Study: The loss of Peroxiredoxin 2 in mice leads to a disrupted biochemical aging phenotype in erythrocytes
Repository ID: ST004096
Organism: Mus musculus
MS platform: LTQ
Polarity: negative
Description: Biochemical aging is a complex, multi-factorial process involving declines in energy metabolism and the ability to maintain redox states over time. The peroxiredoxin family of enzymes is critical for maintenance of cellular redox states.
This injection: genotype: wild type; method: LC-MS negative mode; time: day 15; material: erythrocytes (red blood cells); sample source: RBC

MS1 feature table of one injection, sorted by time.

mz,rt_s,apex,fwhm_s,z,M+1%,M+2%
273.5,370,4.2e3,2,-,-,-
360.4,370,4.1e3,4,-,-,-
203.1,370,4.0e3,8,-,-,-
679.9,370,4.0e3,2,-,-,-
695.0,370,3.9e3,3,-,-,-
442.6,370,3.7e3,9,-,-,-
632.5,370,3.4e3,4,-,-,-
678.8,370,3.3e3,11,-,-,-
444.2,370,3.0e3,4,-,-,-
880.6,370,2.9e3,9,-,-,-
521.4,370,2.7e3,10,-,-,-
655.6,370,2.2e3,3,-,-,-
234.2,370,2.1e3,9,-,-,-
372.6,370,1.2e4,8,-,-,-
868.2,370,5.5e3,10,-,-,-
508.7,370,4.6e3,10,-,-,-
194.3,370,4.0e3,3,-,-,-
416.2,370,3.1e3,5,-,-,-
624.6,370,2.9e3,7,-,-,-
851.4,370,2.6e3,9,-,-,-
323.2,370,2.3e3,3,-,-,-
538.6,370,2.2e3,7,-,-,-
182.2,371,1.1e4,26,-,-,-
111.3,371,9.3e3,2,-,-,-
463.9,371,6.1e3,4,-,-,-
328.4,371,5.9e3,6,-,-,-
944.0,371,3.7e3,3,-,-,-
342.3,371,3.6e3,4,-,-,-
370.5,371,3.5e3,4,-,-,-
386.4,371,3.3e3,7,-,-,-
737.5,371,2.6e3,3,-,-,-
361.3,371,2.6e3,4,-,-,-
591.6,371,2.4e3,4,-,-,-
329.3,371,8.9e3,6,-,-,-
374.4,371,6.2e3,4,-,-,-
399.0,371,6.1e3,6,-,-,-
343.3,371,4.7e3,2,-,-,-
676.5,371,3.7e3,3,-,-,-
609.6,371,3.5e3,3,-,-,-
680.7,371,3.3e3,2,-,-,-
429.4,371,2.9e3,6,-,-,-
590.6,371,2.7e3,5,-,-,-
714.6,371,2.6e3,5,-,-,-
687.2,371,2.0e3,6,-,-,-
597.4,371,1.8e3,4,-,-,-
552.6,371,7.3e3,6,1,46,-
804.5,371,5.8e3,5,-,-,-
549.0,371,4.6e3,4,-,-,-
708.2,371,4.2e3,3,-,-,-
930.7,371,3.4e3,7,-,-,-
903.8,371,3.3e3,8,-,-,-
688.9,371,2.8e3,2,-,-,-
593.7,371,2.4e3,3,-,-,-
432.5,371,2.3e3,4,-,-,-
296.5,371,2.3e3,5,-,-,-
723.6,372,5.7e3,6,-,-,-
453.4,372,4.3e3,10,-,-,-
399.9,372,4.0e3,3,-,-,-
702.5,372,3.2e3,7,-,-,-
218.3,372,2.7e3,9,-,-,-
690.6,372,2.4e3,5,-,-,-
838.6,372,2.3e3,5,-,-,-
181.1,372,7.6e3,9,-,-,-
901.6,372,6.9e3,7,-,-,-
595.3,372,4.3e3,5,-,-,-
694.6,372,4.0e3,3,-,-,-
696.8,372,3.5e3,2,-,-,-
326.3,372,3.4e3,7,-,-,-
202.2,372,3.3e3,4,-,-,-
842.5,372,3.1e3,5,-,-,-
275.0,372,2.8e3,8,-,-,-
779.4,372,2.7e3,5,-,-,-
250.2,372,2.4e3,3,-,-,-
526.2,373,1.2e4,3,-,-,-
884.6,373,5.9e3,4,-,-,-
668.8,373,5.2e3,2,-,-,-
338.9,373,5.0e3,4,-,-,-
437.4,373,4.1e3,8,-,-,-
750.3,373,3.9e3,5,1,70,-
710.3,373,3.6e3,5,-,-,-
734.6,373,3.6e3,4,-,-,-
735.6,373,3.5e3,2,-,-,-
366.7,373,3.4e3,4,-,-,-
537.4,373,2.7e3,4,-,-,-
677.3,373,2.5e3,4,-,-,-
380.5,373,2.0e3,3,-,-,-
841.3,373,1.7e3,7,-,-,-
308.4,373,1.6e3,7,-,-,-
400.5,373,4.1e3,3,-,-,-
222.1,373,3.6e3,18,-,-,-
369.3,373,3.2e3,3,-,-,-
733.7,373,2.6e3,4,-,-,-
522.6,373,2.2e3,4,-,-,-
483.4,373,1.8e3,2,-,-,-
871.2,374,5.6e3,12,-,-,-
888.8,374,5.4e3,4,-,-,-
929.4,374,4.9e3,3,-,-,-
805.5,374,4.7e3,5,-,-,-
882.1,374,4.0e3,5,-,-,-
715.9,374,3.6e3,4,-,-,-
401.5,374,2.5e3,3,-,-,-
433.3,374,2.4e3,10,-,-,-
835.5,374,1.2e4,6,-,-,-
929.6,374,6.2e3,4,-,-,-
830.3,374,6.0e3,5,-,-,-
638.0,374,4.6e3,6,-,-,-
416.2,374,4.1e3,2,-,-,-
639.6,374,3.5e3,6,-,-,-
840.2,374,2.9e3,9,-,-,-
268.5,374,2.5e3,6,-,-,-
477.5,374,2.4e3,2,-,-,-
393.7,374,2.1e3,4,-,-,-
512.8,374,2.0e3,2,-,-,-
691.7,374,1.7e3,2,-,-,-
330.6,374,8.6e3,5,-,-,-
328.9,374,6.2e3,5,-,-,-
816.6,374,4.0e3,3,-,-,-
357.0,374,3.9e3,9,-,-,-
735.0,374,3.5e3,3,-,-,-
224.0,374,2.6e3,4,-,-,-
556.1,374,2.3e3,5,-,-,-
809.5,374,1.8e3,4,-,-,-
424.2,374,1.5e3,5,-,-,-
699.5,374,1.2e3,5,-,-,-
863.3,375,6.8e3,6,-,-,-
399.3,375,5.5e3,4,-,-,-
415.2,375,5.1e3,6,-,-,-
324.4,375,3.7e3,3,-,-,-
830.1,375,3.5e3,4,-,-,-
247.2,375,3.3e3,6,-,-,-
504.1,375,3.2e3,5,-,-,-
598.0,375,2.5e3,3,-,-,-
274.3,375,2.5e3,6,-,-,-
368.3,375,2.4e3,3,-,-,-
216.2,375,2.3e3,4,-,-,-
742.4,375,1.9e3,4,-,-,-
536.6,375,1.5e3,3,-,-,-
464.4,375,8.6e3,3,-,-,-
724.5,375,7.9e3,2,1,19,-
505.9,375,7.5e3,4,-,-,-
398.6,375,4.5e3,7,-,-,-
508.1,375,3.9e3,5,-,-,-
838.3,375,3.6e3,3,1,57,-
400.9,375,3.5e3,2,-,-,-
494.6,375,3.4e3,3,-,-,-
307.2,375,3.0e3,10,-,-,-
394.6,375,2.8e3,3,-,-,-
421.5,375,2.7e3,4,-,-,-
850.3,375,2.6e3,4,-,-,-
391.3,375,2.5e3,3,-,-,-
379.2,375,2.4e3,3,-,-,-
582.5,375,2.3e3,3,-,-,-
534.9,375,2.1e3,3,-,-,-
449.6,375,2.1e3,6,-,-,-
704.6,375,2.0e3,3,-,-,-
457.4,375,1.7e3,2,-,-,-
706.8,375,1.7e3,3,-,-,-
655.6,375,1.2e3,4,-,-,-
373.1,376,1.1e4,4,-,-,-
870.1,376,6.7e3,9,-,-,-
392.4,376,4.9e3,4,-,-,-
461.6,376,3.9e3,3,-,-,-
442.4,376,3.7e3,5,-,-,-
492.5,376,3.3e3,3,-,-,-
680.9,376,3.2e3,4,-,-,-
780.3,376,3.2e3,6,-,-,-
684.6,376,2.9e3,3,-,-,-
891.2,376,2.5e3,4,-,-,-
916.2,376,2.3e3,3,-,-,-
349.4,376,2.3e3,3,-,-,-
931.7,376,1.9e3,4,-,-,-
892.5,376,1.5e3,4,-,-,-
796.7,376,1.4e3,2,-,-,-
290.1,376,1.4e3,5,-,-,-
435.5,376,1.2e3,6,-,-,-
877.5,376,6.5e3,4,1,63,-
722.5,376,6.1e3,4,-,-,-
650.8,376,5.8e3,3,-,-,-
659.7,376,5.3e3,5,-,-,-
441.4,376,3.5e3,6,-,-,-
585.1,376,3.4e3,3,-,-,-
407.5,376,3.3e3,3,-,-,-
472.4,376,3.2e3,3,-,-,-
867.6,376,2.6e3,4,-,-,-
323.1,376,2.5e3,3,-,-,-
674.5,376,1.6e3,2,-,-,-
540.1,376,1.5e3,4,-,-,-
745.4,376,1.2e3,2,-,-,-
739.6,376,1.1e3,4,-,-,-
425.2,377,8.9e3,2,1,41,14
872.3,377,4.3e3,6,-,-,-
709.5,377,2.6e3,4,-,-,-
886.0,377,2.6e3,3,-,-,-
746.4,377,1.5e3,2,-,-,-
372.3,377,3.1e3,6,-,-,-
802.2,377,2.5e3,2,-,-,-
639.1,377,2.3e3,3,-,-,-
353.5,377,1.8e3,5,-,-,-
428.1,377,1.5e3,5,-,-,-
371.0,377,1.4e3,4,-,-,-
828.8,377,1.2e3,2,-,-,-
812.6,377,1.0e3,3,-,-,-
289.2,377,1.0e3,5,-,-,-
703.2,378,9.6e2,2,-,-,-
243.0,378,1.3e4,4,-,-,-
250.9,378,8.0e3,4,-,-,-
628.3,378,1.3e3,3,-,-,-
433.2,378,9.5e2,3,-,-,-
350.7,379,2.2e3,7,-,-,-
455.8,379,1.9e3,3,-,-,-
420.0,379,1.7e3,5,-,-,-
670.4,379,1.2e3,2,-,-,-
545.9,379,1.2e3,5,-,-,-
378.2,379,3.1e3,7,-,-,-
340.8,379,2.0e3,4,-,-,-
577.1,379,1.8e3,1,-,-,-
477.6,379,1.8e3,6,-,-,-
387.7,379,1.7e3,3,-,-,-
454.6,379,1.3e3,4,-,-,-
524.3,380,2.6e3,3,-,-,-
482.5,380,2.5e3,4,-,-,-
460.1,380,2.4e3,3,-,-,-
416.9,380,2.3e3,7,-,-,-
500.5,380,2.3e3,2,-,-,-
434.4,380,2.0e3,3,-,-,-
458.8,380,1.7e3,4,-,-,-
473.9,380,1.4e3,4,-,-,-
390.7,380,1.2e3,3,-,-,-
385.5,380,1.1e3,3,-,-,-
644.4,380,1.1e3,5,-,-,-
438.3,380,9.9e2,3,-,-,-
250.3,380,7.5e3,3,-,-,-
440.5,380,4.9e3,5,1,38,-
218.2,380,2.1e3,8,-,-,-
384.6,380,1.9e3,4,-,-,-
484.6,380,1.9e3,3,-,-,-
234.2,380,1.8e3,4,-,-,-
321.6,380,1.8e3,3,-,-,-
524.8,380,1.7e3,2,-,-,-
606.6,380,1.6e3,3,-,-,-
355.9,380,1.5e3,4,-,-,-
462.3,380,1.5e3,3,-,-,-
513.5,380,1.2e3,6,-,-,-
352.4,380,1.2e3,3,-,-,-
497.0,380,1.1e3,2,-,-,-
370.2,380,1.1e3,3,-,-,-
794.5,380,1.0e3,4,-,-,-
334.6,381,6.6e3,6,1,27,-
273.9,381,4.7e3,5,-,-,-
118.2,381,3.3e3,11,-,-,-
380.2,381,2.5e3,7,-,-,-
456.7,381,2.2e3,5,-,-,-
395.7,381,2.1e3,4,-,-,-
606.1,381,1.7e3,3,-,-,-
586.5,381,1.6e3,3,-,-,-
451.0,381,1.3e3,7,-,-,-
446.1,381,1.3e3,3,-,-,-
600.8,381,1.3e3,2,-,-,-
383.5,381,1.2e3,2,-,-,-
388.8,381,1.1e3,3,-,-,-
498.6,381,1.1e3,5,-,-,-
382.8,381,9.8e2,4,-,-,-
595.4,381,9.6e2,2,-,-,-
162.1,381,6.0e3,9,-,-,-
363.3,381,5.7e3,4,-,-,-
471.5,381,3.5e3,1,-,-,-
502.6,381,3.1e3,2,-,-,-
387.0,381,2.7e3,3,-,-,-
345.7,381,2.6e3,3,-,-,-
480.4,381,2.6e3,2,-,-,-
376.7,381,2.6e3,4,-,-,-
451.7,381,2.4e3,3,-,-,-
325.0,381,2.3e3,6,-,-,-
478.6,381,2.2e3,3,-,-,-
402.7,381,2.0e3,3,-,-,-
458.1,381,2.0e3,3,-,-,-
430.7,381,2.0e3,4,-,-,-
532.0,381,1.9e3,3,-,-,-
436.4,381,1.9e3,3,-,-,-
449.3,381,1.6e3,2,-,-,-
373.6,381,1.4e3,3,-,-,-
423.5,381,1.3e3,8,-,-,-
389.6,381,1.2e3,3,-,-,-
533.2,381,1.2e3,3,-,-,-
665.2,381,9.8e2,5,-,-,-
516.8,381,9.7e2,3,-,-,-
570.6,381,9.6e2,3,-,-,-
843.2,381,9.5e2,3,-,-,-
322.5,381,9.4e2,3,-,-,-
134.2,381,9.6e3,20,-,-,-
100.2,381,3.9e3,7,-,-,-
338.2,381,3.0e3,2,-,-,-
502.0,381,2.8e3,4,-,-,-
302.4,381,2.6e3,19,-,-,-
342.3,381,2.4e3,3,-,-,-
337.4,381,2.3e3,2,-,-,-
416.3,381,2.1e3,4,-,-,-
476.4,381,2.0e3,3,-,-,-
262.2,381,1.9e3,5,-,-,-
321.5,381,1.8e3,10,-,-,-
399.8,381,1.6e3,4,-,-,-
601.4,381,1.6e3,3,-,-,-
390.0,381,1.5e3,3,-,-,-
613.7,381,1.5e3,5,-,-,-
637.6,381,1.1e3,4,-,-,-
561.4,381,1.1e3,4,-,-,-
439.0,381,1.1e3,2,-,-,-
470.5,381,1.0e3,2,-,-,-
454.1,381,1.0e3,4,-,-,-
481.0,381,9.5e2,6,-,-,-
300.0,382,5.7e3,4,-,-,-
148.2,382,5.7e3,11,-,-,-
400.9,382,4.9e3,5,-,-,-
426.7,382,2.5e3,3,-,-,-
612.7,382,1.8e3,3,-,-,-
544.2,382,1.8e3,3,-,-,-
408.7,382,1.7e3,6,-,-,-
429.3,382,1.6e3,4,-,-,-
413.1,382,1.4e3,5,-,-,-
467.5,382,1.3e3,3,-,-,-
463.7,382,1.3e3,4,-,-,-
424.5,382,1.1e3,3,-,-,-
626.6,382,9.3e2,3,-,-,-
282.7,382,7.3e3,3,-,-,-
325.5,382,3.5e3,5,-,-,-
443.7,382,3.0e3,3,-,-,-
265.1,382,2.6e3,11,-,-,-
303.4,382,2.2e3,11,-,-,-
368.4,382,2.2e3,3,-,-,-
427.6,382,2.2e3,3,-,-,-
469.9,382,2.2e3,2,-,-,-
308.7,382,2.0e3,2,-,-,-
336.8,382,1.4e3,5,-,-,-
486.7,382,1.3e3,8,-,-,-
735.0,382,1.2e3,3,-,-,-
532.5,382,1.1e3,3,-,-,-
391.7,382,1.1e3,4,-,-,-
251.4,383,4.3e3,13,-,-,-
524.2,383,3.2e3,4,-,-,-
235.1,383,2.5e3,7,-,-,-
310.5,383,2.4e3,4,-,-,-
362.4,383,2.1e3,3,-,-,-
372.7,383,1.9e3,10,-,-,-
445.0,383,1.9e3,3,-,-,-
395.3,383,1.7e3,5,-,-,-
492.9,383,1.6e3,2,-,-,-
466.4,383,1.5e3,2,-,-,-
653.3,383,1.5e3,7,-,-,-
441.7,383,1.5e3,3,-,-,-
353.3,383,1.4e3,4,-,-,-
323.0,383,1.4e3,5,-,-,-
490.7,383,1.3e3,2,-,-,-
602.4,383,1.3e3,6,-,-,-
412.3,383,1.3e3,4,-,-,-
349.3,383,1.2e3,5,-,-,-
509.0,383,1.1e3,4,-,-,-
648.8,383,1.1e3,3,-,-,-
433.6,383,1.1e3,4,-,-,-
421.5,383,1.1e3,5,-,-,-
394.2,383,1.1e3,3,-,-,-
324.5,383,1.0e3,4,-,-,-
287.2,383,2.6e3,2,-,-,-
238.3,383,2.5e3,3,-,-,-
543.4,383,2.1e3,4,-,-,-
266.2,383,2.0e3,11,-,-,-
590.5,383,1.6e3,2,-,-,-
288.9,383,1.4e3,2,-,-,-
419.3,383,1.4e3,4,-,-,-
354.6,383,1.3e3,2,-,-,-
351.9,383,1.2e3,5,-,-,-
578.7,383,1.1e3,3,-,-,-
605.2,383,1.0e3,3,-,-,-
497.7,383,9.5e2,6,-,-,-
274.5,384,6.1e3,8,-,-,-
365.4,384,3.8e3,6,-,-,-
398.9,384,3.3e3,3,-,-,-
272.2,384,2.3e3,8,-,-,-
608.2,384,1.8e3,3,-,-,-
567.9,384,1.6e3,3,-,-,-
474.7,384,1.6e3,6,-,-,-
585.8,384,1.6e3,5,-,-,-
343.9,384,1.5e3,3,-,-,-
505.3,384,1.4e3,3,-,-,-
397.2,384,1.3e3,3,-,-,-
538.7,384,1.3e3,3,-,-,-
414.6,384,1.2e3,3,-,-,-
368.9,384,1.2e3,2,-,-,-
274.9,384,6.2e3,4,-,-,-
437.3,384,2.2e3,4,-,-,-
473.5,384,2.1e3,2,-,-,-
507.0,384,2.0e3,3,-,-,-
477.6,384,1.8e3,2,-,-,-
309.2,384,1.8e3,1,-,-,-
483.4,384,1.7e3,6,-,-,-
490.2,384,1.2e3,4,-,-,-
559.9,384,1.0e3,2,-,-,-
379.5,384,2.6e3,8,-,-,-
426.7,384,2.1e3,3,-,-,-
482.3,384,2.0e3,3,-,-,-
511.0,384,1.7e3,3,-,-,-
